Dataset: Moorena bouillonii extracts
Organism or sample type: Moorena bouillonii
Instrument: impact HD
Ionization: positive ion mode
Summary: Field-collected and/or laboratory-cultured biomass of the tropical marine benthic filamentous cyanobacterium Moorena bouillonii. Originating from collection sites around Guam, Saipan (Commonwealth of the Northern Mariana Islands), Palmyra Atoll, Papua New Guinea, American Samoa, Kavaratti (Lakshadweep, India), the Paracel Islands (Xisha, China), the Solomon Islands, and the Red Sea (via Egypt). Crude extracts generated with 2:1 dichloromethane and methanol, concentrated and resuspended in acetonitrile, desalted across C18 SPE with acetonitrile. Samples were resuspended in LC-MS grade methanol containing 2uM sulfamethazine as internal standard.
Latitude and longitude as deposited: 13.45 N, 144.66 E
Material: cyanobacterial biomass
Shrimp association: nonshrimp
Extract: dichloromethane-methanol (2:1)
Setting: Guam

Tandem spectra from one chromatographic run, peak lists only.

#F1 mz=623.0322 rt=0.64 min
289.9319   5 / 331.9439   10 / 351.9515   8 / 393.9636   19 / 413.9730   12 / 415.9662   12 / 455.9832   16 / 457.9796   6 / 475.9910   20 / 477.9856   32 / 540.0040   87 / 541.0065   9 / 558.0151   28 / 623.0319   100

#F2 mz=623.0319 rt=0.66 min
289.9309   5 / 331.9451   10 / 351.9515   7 / 393.9639   18 / 413.9715   12 / 415.9669   12 / 455.9840   16 / 457.9803   5 / 475.9901   18 / 477.9854   32 / 540.0042   85 / 541.0069   11 / 558.0154   30 / 623.0316   100

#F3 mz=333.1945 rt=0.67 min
91.0233   19 / 93.0392   12 / 105.0414   29 / 109.0737   18 / 119.0594   16 / 145.0759   14 / 149.0727   11 / 155.0647   10 / 159.0945   12 / 225.0754   34 / 247.1168   18 / 303.1264   12 / 331.1797   29 / 333.1945   100

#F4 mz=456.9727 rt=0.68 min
105.0414   4 / 162.0699   3 / 219.1583   8 / 330.0620   5 / 332.0605   5 / 362.0552   19 / 363.0600   4 / 364.0532   15 / 365.0557   3 / 399.8998   15 / 400.9041   3 / 401.8980   14 / 402.9025   3 / 456.9727   100

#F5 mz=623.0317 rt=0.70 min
289.9321   5 / 331.9447   10 / 351.9522   7 / 393.9641   18 / 413.9711   12 / 415.9659   11 / 455.9833   15 / 457.9780   5 / 475.9897   19 / 477.9852   34 / 540.0040   84 / 541.0079   9 / 558.0150   26 / 623.0320   100

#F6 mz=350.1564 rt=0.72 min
86.0654   100 / 87.0684   4 / 91.0236   4 / 105.0411   12 / 112.9884   4 / 119.0588   7 / 127.0053   8 / 132.0772   89 / 133.0805   6 / 147.0938   6

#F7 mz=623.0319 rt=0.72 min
289.9321   7 / 331.9438   10 / 351.9522   8 / 393.9636   19 / 413.9712   13 / 415.9659   11 / 455.9831   17 / 457.9798   5 / 475.9899   18 / 477.9855   32 / 540.0038   88 / 541.0056   10 / 558.0153   28 / 623.0314   100

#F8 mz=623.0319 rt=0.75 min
289.9319   5 / 331.9444   10 / 351.9527   7 / 393.9644   19 / 413.9713   12 / 415.9677   11 / 455.9836   15 / 457.9794   5 / 475.9904   19 / 477.9859   32 / 540.0045   85 / 541.0060   10 / 558.0156   29 / 623.0317   100

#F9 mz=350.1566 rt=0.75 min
86.0654   100 / 87.0677   5 / 91.0250   5 / 93.0401   6 / 105.0413   13 / 119.0588   6 / 121.0388   5 / 127.0050   5 / 129.0440   7 / 132.0771   67 / 133.0784   14 / 145.0785   6 / 147.0927   7 / 275.1920   6

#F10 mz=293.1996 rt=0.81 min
79.0222   13 / 81.0379   21 / 91.0237   17 / 93.0403   17 / 95.0557   16 / 105.0422   26 / 107.0573   16 / 109.0725   23 / 119.0597   19 / 131.0603   14 / 133.0770   17 / 149.0004   100 / 151.0899   19 / 163.0902   18

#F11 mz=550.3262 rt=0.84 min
72.0472   4 / 100.0831   100 / 101.0872   8 / 103.0259   4 / 131.0249   39 / 132.0279   4 / 176.0879   9 / 199.1630   17 / 227.1605   10 / 306.1381   47 / 307.1418   9 / 423.2211   6 / 548.3218   4 / 550.3207   18

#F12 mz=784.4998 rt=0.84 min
183.1304   41 / 211.1266   31 / 280.1543   32 / 298.1649   69 / 314.1980   28 / 383.2565   25 / 391.2409   41 / 393.2493   89 / 411.2547   100 / 412.2585   26 / 524.3420   82 / 637.4265   52 / 671.4128   55 / 784.4984   39

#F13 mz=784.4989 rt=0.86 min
183.1301   32 / 280.1540   33 / 298.1638   57 / 314.1978   26 / 383.2572   28 / 391.2389   71 / 393.2502   100 / 394.2535   21 / 411.2547   69 / 524.3403   70 / 525.3464   22 / 637.4283   37 / 671.4136   32 / 784.4994   31

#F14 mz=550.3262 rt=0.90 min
100.0829   100 / 105.0424   10 / 114.0642   10 / 131.0241   72 / 149.0710   8 / 176.0886   8 / 199.1633   17 / 227.1631   9 / 306.1390   52 / 307.1389   13 / 342.0966   12 / 423.2204   9 / 548.2828   12 / 550.3231   28

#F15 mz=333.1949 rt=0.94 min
79.0215   14 / 105.0429   14 / 107.0577   13 / 109.0368   13 / 129.0447   18 / 131.0600   14 / 135.0554   12 / 147.0937   16 / 157.0784   16 / 159.0946   15 / 171.0953   12 / 173.0755   12 / 183.0962   12 / 333.1958   100

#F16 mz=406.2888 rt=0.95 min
93.0399   2 / 95.0568   1 / 105.0407   2 / 114.0263   2 / 119.0578   2 / 128.0450   3 / 162.0698   13 / 170.0625   1 / 188.0716   2 / 267.0545   2 / 285.0640   2 / 285.0891   1 / 365.1858   2 / 406.2892   100

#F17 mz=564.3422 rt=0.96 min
86.0654   9 / 100.0832   22 / 114.0639   5 / 114.1007   100 / 115.1044   8 / 131.0242   21 / 142.0628   3 / 306.1382   47 / 307.1414   9 / 437.2383   20 / 438.2415   5 / 564.3419   14

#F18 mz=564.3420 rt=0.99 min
86.0654   22 / 100.0831   45 / 114.0644   13 / 114.1007   18 / 131.0243   43 / 132.0279   5 / 142.0625   10 / 176.0873   5 / 306.1382   100 / 307.1417   22 / 437.2382   47 / 438.2418   15 / 564.3412   18

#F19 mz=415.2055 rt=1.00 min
91.0239   6 / 105.0411   4 / 107.0568   10 / 119.0590   100 / 120.0626   10 / 133.0392   7 / 135.0552   17 / 171.0045   6 / 331.1775   4 / 333.1943   11

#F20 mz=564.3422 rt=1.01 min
86.0654   24 / 100.0831   45 / 101.0866   3 / 114.0643   12 / 114.1007   4 / 131.0243   44 / 132.0278   4 / 142.0626   10 / 176.0872   5 / 306.1382   100 / 307.1418   22 / 437.2384   43 / 438.2424   13 / 564.3413   15

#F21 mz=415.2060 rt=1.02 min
91.0243   6 / 107.0568   9 / 117.0436   5 / 119.0589   100 / 120.0624   9 / 131.0614   5 / 133.0392   7 / 133.0762   4 / 135.0571   14 / 171.0050   7 / 221.0993   5 / 311.1358   7 / 331.1807   14 / 333.1949   21

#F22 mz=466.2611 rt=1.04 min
100.0833   81 / 116.0437   45 / 121.0394   14 / 135.0569   11 / 136.0372   100 / 168.0267   23 / 182.0438   14 / 182.0972   16 / 208.0606   14 / 243.1554   20 / 291.1781   11 / 292.1623   32 / 398.7303   10 / 441.2522   15

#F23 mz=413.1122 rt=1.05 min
91.0233   5 / 105.0421   4 / 107.0573   12 / 119.0593   100 / 120.0622   9 / 133.0393   4 / 135.0565   15 / 171.0086   4 / 221.0972   6 / 311.1375   17 / 331.1785   28 / 333.1950   27 / 334.1956   4 / 410.9835   3

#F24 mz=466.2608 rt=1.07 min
100.0831   95 / 116.0442   45 / 121.0385   20 / 135.0563   13 / 136.0372   100 / 156.0801   11 / 168.0270   28 / 182.0429   15 / 182.0976   16 / 208.0614   15 / 243.1558   23 / 292.1610   40 / 407.2304   11 / 441.2547   19

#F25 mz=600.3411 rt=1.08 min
114.1008   13 / 131.0234   6 / 154.0619   11 / 164.0470   19 / 182.0963   3 / 277.1767   29 / 278.1802   5 / 295.1879   5 / 306.1374   4 / 328.1213   27 / 329.1235   6 / 346.1328   9 / 487.2145   5 / 600.3395   100

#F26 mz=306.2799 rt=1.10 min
83.0537   1 / 100.0832   2 / 103.0262   1 / 125.0816   10 / 126.0852   1 / 131.0245   2 / 142.1108   5 / 143.1122   1 / 207.1680   1 / 224.1962   12 / 225.1997   1 / 306.2800   100

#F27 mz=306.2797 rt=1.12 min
83.0538   2 / 100.0834   2 / 125.0818   10 / 126.0861   1 / 131.0247   1 / 142.1105   6 / 143.1141   1 / 207.1692   1 / 224.1967   14 / 225.2005   2 / 306.2799   100

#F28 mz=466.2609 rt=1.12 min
100.0833   89 / 116.0441   38 / 121.0389   22 / 136.0376   100 / 137.1086   10 / 156.0794   10 / 168.0267   27 / 182.0437   13 / 182.0983   20 / 208.0619   14 / 243.1561   20 / 264.1080   10 / 292.1613   39 / 441.2526   24

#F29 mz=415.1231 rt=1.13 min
105.0425   7 / 107.0587   10 / 109.0729   8 / 119.0589   18 / 133.0766   7 / 135.0563   11 / 157.0783   6 / 171.0590   14 / 203.0893   42 / 204.0896   8 / 221.0979   25 / 317.1986   7 / 333.1945   100 / 334.1971   22

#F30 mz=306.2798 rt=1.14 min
83.0542   2 / 100.0829   3 / 105.0415   1 / 125.0818   11 / 126.0841   1 / 131.0250   1 / 142.1102   7 / 143.1125   1 / 179.9748   1 / 207.1686   1 / 207.9699   1 / 224.1961   14 / 225.1990   2 / 306.2795   100

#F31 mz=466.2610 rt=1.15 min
100.0831   87 / 116.0440   40 / 121.0384   24 / 128.0813   11 / 135.0554   10 / 136.0375   100 / 156.0797   13 / 168.0269   30 / 182.0442   12 / 182.0979   18 / 208.0612   14 / 243.1552   15 / 292.1624   41 / 441.2531   24

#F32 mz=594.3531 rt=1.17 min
86.0653   4 / 114.1007   100 / 115.1038   8 / 131.0245   29 / 140.0834   11 / 158.0956   48 / 159.0990   5 / 168.0809   25 / 182.1348   5 / 210.1314   11 / 289.2001   4 / 306.1378   28 / 307.1419   6 / 594.3528   18

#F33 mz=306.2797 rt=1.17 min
83.0539   2 / 100.0828   2 / 125.0814   10 / 126.0852   1 / 142.1105   6 / 143.1140   1 / 207.1682   1 / 207.9709   1 / 224.1960   14 / 225.1991   1 / 306.2798   100

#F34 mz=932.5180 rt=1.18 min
128.0807   6 / 156.0798   39 / 157.0832   4 / 182.0982   6 / 213.1435   15 / 554.3040   5 / 584.3114   4 / 669.3703   4 / 711.4166   7 / 796.4700   100 / 797.4723   44 / 798.4734   18 / 847.4568   5 / 932.5114   26

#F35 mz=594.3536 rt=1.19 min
86.0653   5 / 114.1007   100 / 115.1043   8 / 131.0244   28 / 140.0830   10 / 158.0955   48 / 159.0983   5 / 168.0812   23 / 176.0873   4 / 182.1340   7 / 210.1317   10 / 306.1384   27 / 307.1410   6 / 594.3526   17

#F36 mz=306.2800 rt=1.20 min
83.0538   2 / 100.0834   2 / 105.0413   1 / 125.0816   11 / 126.0854   1 / 142.1106   6 / 179.9742   1 / 207.1676   1 / 224.1965   13 / 225.1989   1 / 306.2799   100

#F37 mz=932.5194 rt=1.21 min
128.0821   9 / 156.0800   44 / 182.0972   6 / 213.1415   17 / 554.3032   5 / 584.3114   6 / 669.3682   6 / 711.4160   7 / 796.4714   100 / 797.4744   48 / 798.4743   18 / 799.4668   5 / 847.4590   5 / 932.5119   31

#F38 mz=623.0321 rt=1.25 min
289.9313   6 / 331.9452   11 / 351.9525   8 / 393.9641   20 / 413.9709   12 / 415.9667   12 / 455.9834   17 / 457.9799   6 / 475.9901   19 / 477.9856   33 / 540.0045   87 / 541.0081   10 / 558.0152   27 / 623.0323   100

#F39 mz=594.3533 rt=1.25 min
86.0658   4 / 114.1007   100 / 115.1043   9 / 131.0242   32 / 140.0835   12 / 158.0956   53 / 159.0990   6 / 168.0809   26 / 182.1351   5 / 210.1322   13 / 211.1376   4 / 306.1384   33 / 307.1422   8 / 594.3527   19

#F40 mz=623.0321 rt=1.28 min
289.9319   6 / 331.9449   11 / 351.9527   8 / 393.9648   20 / 413.9717   12 / 415.9675   13 / 455.9836   18 / 457.9803   5 / 475.9910   20 / 477.9861   33 / 540.0046   89 / 541.0070   10 / 558.0157   31 / 623.0317   100

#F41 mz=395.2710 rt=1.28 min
105.0406   3 / 117.0427   5 / 120.9201   5 / 131.0591   3 / 143.0587   3 / 145.0775   3 / 147.0947   4 / 148.9187   6 / 151.0881   3 / 175.0928   6 / 293.1996   4 / 353.2198   10 / 393.2526   13 / 395.2701   100

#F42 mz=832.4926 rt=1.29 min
128.0826   9 / 156.0798   38 / 211.1272   9 / 213.1429   11 / 243.1564   10 / 397.3017   10 / 590.3220   11 / 717.4243   11 / 729.4306   13 / 747.4399   20 / 748.4476   11 / 814.4809   19 / 830.4899   12 / 832.4931   100

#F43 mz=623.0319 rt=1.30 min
289.9317   6 / 331.9447   11 / 351.9527   8 / 393.9644   18 / 413.9710   12 / 415.9669   13 / 455.9832   17 / 457.9775   6 / 475.9901   18 / 477.9860   32 / 540.0040   90 / 541.0070   10 / 558.0153   29 / 623.0314   100

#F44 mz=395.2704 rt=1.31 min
105.0408   6 / 107.0592   7 / 120.9213   14 / 133.0752   4 / 147.0929   8 / 148.9195   14 / 151.0876   10 / 157.0799   5 / 175.0947   5 / 211.0719   6 / 293.1985   12 / 353.2212   8 / 393.2570   20 / 395.2709   100

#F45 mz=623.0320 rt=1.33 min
289.9308   6 / 331.9448   10 / 351.9521   7 / 393.9648   18 / 413.9724   11 / 415.9674   12 / 455.9837   16 / 457.9805   6 / 475.9901   18 / 477.9863   32 / 540.0043   85 / 541.0076   10 / 558.0153   26 / 623.0319   100

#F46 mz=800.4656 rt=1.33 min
114.0644   21 / 142.0629   100 / 156.0268   20 / 168.0813   15 / 199.1253   48 / 333.1181   26 / 383.2842   34 / 418.1745   72 / 419.1769   19 / 469.2482   14 / 531.2610   28 / 782.4567   68 / 783.4588   34 / 800.4642   61

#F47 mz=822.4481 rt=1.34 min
386.1448   1 / 389.2225   1 / 391.2358   1 / 395.2696   1 / 458.1628   1 / 553.2448   6 / 554.2509   2 / 668.3102   11 / 669.3115   5 / 670.3167   1 / 700.4441   1 / 760.4649   1 / 820.4853   4 / 822.4482   100

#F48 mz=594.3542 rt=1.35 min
114.1011   22 / 128.1181   100 / 129.1221   8 / 131.0242   12 / 158.0954   9 / 168.0805   5 / 210.1305   5 / 306.1383   12 / 307.1416   3 / 591.3729   7 / 592.3720   11 / 594.3541   6

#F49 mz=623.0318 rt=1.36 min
289.9320   6 / 331.9438   11 / 351.9514   8 / 393.9640   19 / 413.9710   13 / 415.9668   11 / 455.9834   17 / 457.9781   6 / 475.9907   20 / 477.9859   35 / 540.0039   84 / 541.0061   10 / 558.0151   30 / 623.0314   100

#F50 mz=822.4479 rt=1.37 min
386.1450   1 / 391.2431   1 / 458.1663   1 / 553.2433   5 / 554.2499   2 / 640.4211   1 / 668.3107   12 / 669.3123   3 / 670.3147   1 / 820.4744   2 / 822.4477   100

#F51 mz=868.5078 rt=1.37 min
367.1731   1 / 504.2917   1 / 505.2821   1 / 540.3087   1 / 572.3290   1 / 721.4126   2 / 722.4276   1 / 753.4451   2 / 754.4471   1 / 836.4792   8 / 837.4835   4 / 838.4862   2 / 866.4880   3 / 868.5082   100

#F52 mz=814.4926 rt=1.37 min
100.0829   15 / 128.0825   27 / 156.0797   99 / 182.0974   15 / 213.1430   40 / 243.1565   42 / 418.1749   21 / 441.2698   41 / 469.2629   26 / 572.3290   19 / 729.4370   21 / 796.4741   25 / 797.4749   15 / 814.4913   100

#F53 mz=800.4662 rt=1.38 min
114.0643   22 / 142.0627   100 / 156.0259   22 / 199.1263   44 / 292.1618   13 / 333.1173   23 / 383.2840   31 / 418.1741   71 / 419.1769   20 / 531.2635   26 / 697.4030   13 / 782.4555   63 / 783.4580   31 / 800.4666   56

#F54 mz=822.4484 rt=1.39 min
367.1689   1 / 386.1419   1 / 395.2712   1 / 458.1709   1 / 553.2451   6 / 554.2479   2 / 640.4164   1 / 668.3104   11 / 669.3137   4 / 670.3139   1 / 700.4510   1 / 760.4482   1 / 820.4572   4 / 822.4480   100

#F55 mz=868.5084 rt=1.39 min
391.2424   1 / 471.1548   1 / 540.3002   1 / 572.3300   1 / 594.3165   1 / 721.4189   2 / 722.4252   1 / 753.4418   3 / 754.4432   1 / 836.4811   8 / 837.4800   5 / 838.4843   1 / 866.4946   1 / 868.5068   100

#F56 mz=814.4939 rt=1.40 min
100.0827   25 / 128.0820   26 / 156.0801   88 / 182.0985   14 / 213.1428   27 / 243.1559   44 / 418.1747   21 / 441.2699   41 / 469.2624   24 / 572.3312   21 / 711.4286   14 / 729.4423   15 / 796.4761   29 / 814.4950   100

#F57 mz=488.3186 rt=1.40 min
114.1007   100 / 115.1046   6 / 160.1113   14 / 164.0856   3 / 488.3169   38

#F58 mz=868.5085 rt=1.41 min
392.2427   1 / 540.3040   1 / 572.3349   1 / 721.4210   2 / 722.4235   1 / 753.4402   3 / 754.4465   1 / 836.4793   11 / 837.4874   5 / 838.4885   1 / 866.4929   1 / 868.5087   100

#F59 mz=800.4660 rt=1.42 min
114.0644   23 / 142.0630   100 / 156.0260   20 / 199.1266   48 / 333.1182   23 / 383.2838   30 / 415.2519   13 / 418.1747   91 / 419.1772   24 / 531.2614   32 / 697.4023   16 / 782.4555   73 / 783.4570   41 / 800.4659   71

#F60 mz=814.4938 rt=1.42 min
100.0832   21 / 128.0817   25 / 156.0798   87 / 182.0986   18 / 213.1423   26 / 243.1558   44 / 418.1726   23 / 441.2711   33 / 469.2603   19 / 572.3265   17 / 687.3936   13 / 711.4286   18 / 796.4761   30 / 814.4932   100

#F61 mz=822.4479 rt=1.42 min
389.2234   1 / 391.2388   1 / 553.2416   3 / 554.2517   2 / 668.3081   10 / 669.3142   5 / 670.3158   2 / 700.4382   1 / 723.3998   1 / 724.4073   1 / 760.4360   1 / 761.4324   1 / 820.4528   9 / 822.4473   100

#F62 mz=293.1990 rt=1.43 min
91.0232   20 / 93.0396   16 / 95.0184   20 / 105.0413   20 / 107.0214   12 / 119.0594   12 / 129.0466   12 / 131.0612   16 / 133.0782   19 / 145.0775   13 / 151.0892   14 / 163.0909   21 / 291.1817   13 / 293.1994   100

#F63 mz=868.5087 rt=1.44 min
389.2235   1 / 540.2992   1 / 572.3323   1 / 612.3182   1 / 721.4189   3 / 722.4194   1 / 753.4421   3 / 754.4504   1 / 836.4817   10 / 837.4852   5 / 838.4830   1 / 866.4869   1 / 868.5085   100

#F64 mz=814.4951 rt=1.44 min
100.0838   15 / 128.0818   27 / 156.0798   87 / 182.0986   24 / 213.1429   31 / 243.1555   51 / 418.1739   27 / 441.2688   38 / 469.2642   29 / 572.3254   21 / 687.3950   16 / 729.4368   14 / 796.4752   24 / 814.4955   100

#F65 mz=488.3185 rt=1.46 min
100.0830   4 / 114.1008   100 / 115.1040   9 / 160.1117   12 / 164.0858   6 / 292.1382   4 / 349.1366   5 / 367.1486   5 / 488.3175   37

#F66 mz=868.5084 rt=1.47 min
391.2390   1 / 473.1638   1 / 540.3005   1 / 572.3336   1 / 721.4148   3 / 722.4180   2 / 753.4415   2 / 754.4462   1 / 836.4824   11 / 837.4858   4 / 838.4915   1 / 866.4850   1 / 868.5090   100

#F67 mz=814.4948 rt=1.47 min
100.0830   20 / 128.0818   29 / 156.0801   93 / 182.0983   22 / 213.1423   31 / 243.1556   46 / 418.1734   30 / 441.2705   35 / 469.2629   25 / 572.3248   23 / 711.4323   13 / 729.4409   18 / 796.4768   27 / 814.4946   100

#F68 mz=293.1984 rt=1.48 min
79.0223   13 / 81.0371   12 / 91.0244   17 / 95.0196   17 / 105.0423   16 / 119.0589   13 / 121.0378   16 / 129.0447   13 / 133.0760   18 / 135.0578   13 / 149.0758   13 / 151.0890   13 / 165.1031   13 / 293.2002   100

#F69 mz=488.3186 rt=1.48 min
95.0563   3 / 100.0833   15 / 101.0881   3 / 111.0520   4 / 114.1008   100 / 115.1047   9 / 160.1132   13 / 164.0860   5 / 292.1438   4 / 349.1350   6 / 367.1492   5 / 368.1567   4 / 488.3142   44

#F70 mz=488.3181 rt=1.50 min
100.0830   47 / 114.1004   100 / 115.1048   6 / 119.0597   3 / 146.0933   4 / 147.0570   4 / 160.1119   14 / 190.0693   3 / 349.1366   4 / 367.1493   5 / 488.3109   55

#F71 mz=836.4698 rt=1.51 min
389.2184   3 / 391.2380   3 / 520.3224   5 / 567.2614   3 / 568.2647   3 / 682.3264   7 / 683.3281   4 / 714.4557   7 / 721.4089   3 / 774.4805   10 / 775.4846   4 / 833.4944   5 / 834.4980   24 / 836.4725   100

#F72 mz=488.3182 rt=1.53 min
100.0828   100 / 101.0876   7 / 114.1005   86 / 115.1038   9 / 146.0947   5 / 160.1111   9 / 164.0839   4 / 292.1428   4 / 349.1376   6 / 391.2366   5 / 488.3130   63

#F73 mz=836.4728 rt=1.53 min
520.3218   11 / 521.3270   3 / 567.2527   3 / 654.4315   3 / 682.3274   5 / 683.3238   3 / 714.4594   4 / 715.4631   4 / 721.4163   4 / 774.4803   8 / 775.4792   3 / 833.4980   5 / 834.4961   24 / 836.4730   100

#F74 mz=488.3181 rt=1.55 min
100.0832   100 / 101.0866   6 / 114.1010   29 / 119.0605   3 / 146.0945   9 / 160.1114   4 / 349.1417   5 / 391.2401   4 / 488.3114   52

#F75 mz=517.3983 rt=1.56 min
391.2402   10 / 405.2552   3 / 423.2677   4 / 488.2954   100 / 489.2986   18 / 502.3120   11 / 517.3977   33

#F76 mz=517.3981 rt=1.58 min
391.2389   10 / 405.2554   3 / 423.2661   4 / 488.2952   100 / 489.2985   17 / 502.3109   13 / 517.3976   43

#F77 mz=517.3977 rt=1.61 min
391.2392   11 / 405.2560   4 / 420.3426   3 / 423.2672   4 / 488.2952   100 / 489.2985   19 / 502.3109   12 / 517.3975   45

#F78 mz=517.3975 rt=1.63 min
391.2397   10 / 405.2548   3 / 423.2654   4 / 488.2949   100 / 489.2986   18 / 502.3099   12 / 517.3970   43

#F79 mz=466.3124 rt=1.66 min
70.0315   26 / 105.0413   6 / 107.0577   15 / 116.0437   100 / 117.0470   9 / 125.0702   18 / 163.1266   22 / 171.0813   10 / 181.1390   19 / 240.1449   39 / 268.1418   17 / 286.1532   78 / 287.1566   11 / 421.2510   7

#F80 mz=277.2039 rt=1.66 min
79.0222   54 / 81.0379   17 / 91.0236   51 / 93.0401   100 / 95.0557   27 / 105.0419   40 / 107.0571   39 / 109.0725   13 / 119.0590   17 / 121.0743   23 / 133.0773   22 / 135.0927   36 / 147.0945   19 / 149.1105   13

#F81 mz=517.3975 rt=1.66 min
391.2387   9 / 420.3416   4 / 488.2948   100 / 489.2982   17 / 502.3110   10 / 517.3976   71

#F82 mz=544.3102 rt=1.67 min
70.0309   15 / 93.0393   16 / 114.0277   17 / 119.0603   12 / 154.0668   13 / 203.0365   12 / 286.1172   54 / 288.1326   66 / 289.1350   12 / 410.1756   53 / 411.1807   18 / 492.2953   24 / 510.3041   20 / 544.3157   100

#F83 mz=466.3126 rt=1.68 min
70.0312   22 / 107.0560   9 / 109.0749   9 / 116.0440   100 / 117.0472   8 / 125.0704   15 / 163.1280   16 / 171.0817   15 / 181.1395   16 / 240.1459   39 / 268.1416   19 / 286.1530   72 / 287.1586   12 / 293.1624   7

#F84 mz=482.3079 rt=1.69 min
70.0313   18 / 95.0560   12 / 107.0576   14 / 113.0694   11 / 116.0439   100 / 141.0678   22 / 163.1268   15 / 167.0856   12 / 181.1385   14 / 254.1606   22 / 256.1404   58 / 284.1363   12 / 300.1700   28 / 302.1489   62

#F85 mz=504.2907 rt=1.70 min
181.0640   4 / 262.1285   16 / 278.1241   100 / 279.1268   14 / 306.1218   5 / 324.1337   5 / 476.2949   9 / 477.2958   3 / 488.2946   8 / 504.2901   83

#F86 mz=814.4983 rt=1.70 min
128.0811   13 / 156.0800   44 / 182.0988   15 / 243.1559   21 / 333.1176   24 / 418.1742   100 / 419.1752   20 / 441.2714   18 / 469.2650   12 / 520.3251   15 / 526.2732   13 / 545.2766   40 / 546.2817   17 / 814.4988   43

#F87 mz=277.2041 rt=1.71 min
79.0219   47 / 81.0381   22 / 91.0241   45 / 93.0402   100 / 95.0555   19 / 105.0418   27 / 107.0574   43 / 109.0732   10 / 119.0591   19 / 121.0750   28 / 131.0611   10 / 133.0762   17 / 135.0924   29 / 145.0786   9

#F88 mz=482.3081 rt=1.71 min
70.0313   22 / 95.0554   14 / 107.0581   14 / 116.0438   100 / 141.0671   18 / 163.1265   16 / 181.1390   25 / 254.1611   24 / 256.1404   67 / 282.1574   15 / 284.1363   14 / 300.1690   30 / 302.1496   54 / 303.1529   13

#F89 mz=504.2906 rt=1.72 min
181.0640   4 / 262.1279   16 / 263.1313   3 / 278.1241   100 / 279.1278   15 / 306.1207   6 / 324.1311   5 / 476.2943   8 / 488.2921   4 / 504.2903   78

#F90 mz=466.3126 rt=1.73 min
70.0318   21 / 97.0710   7 / 107.0573   12 / 116.0437   100 / 121.0744   6 / 123.0901   7 / 125.0698   15 / 163.1266   22 / 171.0813   9 / 181.1395   15 / 240.1447   46 / 268.1426   20 / 286.1530   71 / 287.1567   16

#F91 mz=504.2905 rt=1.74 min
181.0644   5 / 262.1281   16 / 278.1243   100 / 279.1274   14 / 306.1212   5 / 324.1331   5 / 476.2938   6 / 504.2903   72
